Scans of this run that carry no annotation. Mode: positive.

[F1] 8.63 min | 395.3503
major [over 25%]	395.3509
minor [up to 25%]	226.9540, 158.9616, 90.9771, 184.8913, 210.9623, 393.2117, 228.9890, 319.2965, 374.8221, 242.8099, 169.0356, 378.2043, 393.2973

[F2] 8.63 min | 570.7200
major [over 25%]	570.7148
minor [up to 25%]	550.5233, 444.3836, 534.5225, 270.2773, 445.3789, 554.5190, 138.9791, 552.5439, 429.2766, 444.3529, 281.2469, 552.4863, 133.0996

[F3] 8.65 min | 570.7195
major [over 25%]	570.7203
minor [up to 25%]	504.4340, 510.8092, 264.2793, 444.3817, 552.5513, 265.2635, 247.8295, 270.2865, 553.5339, 553.5777, 554.5220, 306.2193, 338.2849

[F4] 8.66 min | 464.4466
major [over 25%]	264.2696, 464.4518
minor [up to 25%]	265.2684, 236.2352, 282.2811, 266.2798, 237.2427, 285.8161, 82.0645, 224.2417, 149.1348, 226.9468, 121.0983, 267.1304

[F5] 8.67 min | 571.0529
major [over 25%]	504.4428, 505.4391
minor [up to 25%]	282.2821, 554.5156, 536.5026, 555.5301, 255.2334, 336.9167, 506.5877, 184.8897, 400.7675, 395.9031, 291.2218, 557.4490

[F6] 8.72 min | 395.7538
major [over 25%]	377.7583
minor [up to 25%]	378.2616, 386.7612, 354.2508, 394.2108, 190.9049, 141.0152, 158.9992, 393.7904, 387.2536, 305.2408, 202.1216, 299.1457, 302.1974

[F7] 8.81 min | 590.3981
major [over 25%]	590.4035, 587.5499, 588.5549, 343.1642
minor [up to 25%]	301.1520, 303.1715, 247.2495, 467.3104, 505.3323, 587.2852, 352.8097, 186.1108, 574.3834, 587.9094

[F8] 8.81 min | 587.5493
major [over 25%]	587.5541
minor [up to 25%]	343.1657, 566.5492, 548.5405, 568.5490, 117.0935, 264.2687, 324.2845, 567.5482, 184.8909, 282.8287, 299.1193, 584.5770, 266.2910

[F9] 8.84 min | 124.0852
major [over 25%]	124.0877
minor [up to 25%]	116.9722, 107.0607, 115.9609, 112.9506, 107.0383, 83.0606

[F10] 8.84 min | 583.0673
major [over 25%]	278.2830, 566.5566, 558.0280, 568.5325, 215.1404, 282.2752, 127.0837, 117.0899, 283.2789, 264.2668, 280.2602, 148.0562, 248.8762, 548.5559

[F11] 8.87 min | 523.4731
major [over 25%]	264.2693, 508.4732, 190.9023
minor [up to 25%]	224.2334, 236.2393, 523.4739, 265.2674, 216.9289, 252.8747, 490.4573, 252.2693, 342.7808, 226.9542, 208.9093

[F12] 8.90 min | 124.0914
major [over 25%]	83.0594, 116.9716, 84.0554, 115.9708, 107.0583

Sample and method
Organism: Homo sapiens
MS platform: impact
Material: feces
Clinical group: healthy
Time: day 6
Extract: ethanol-water (9:1)
Method: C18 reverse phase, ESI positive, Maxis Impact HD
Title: Malawi Legume Study
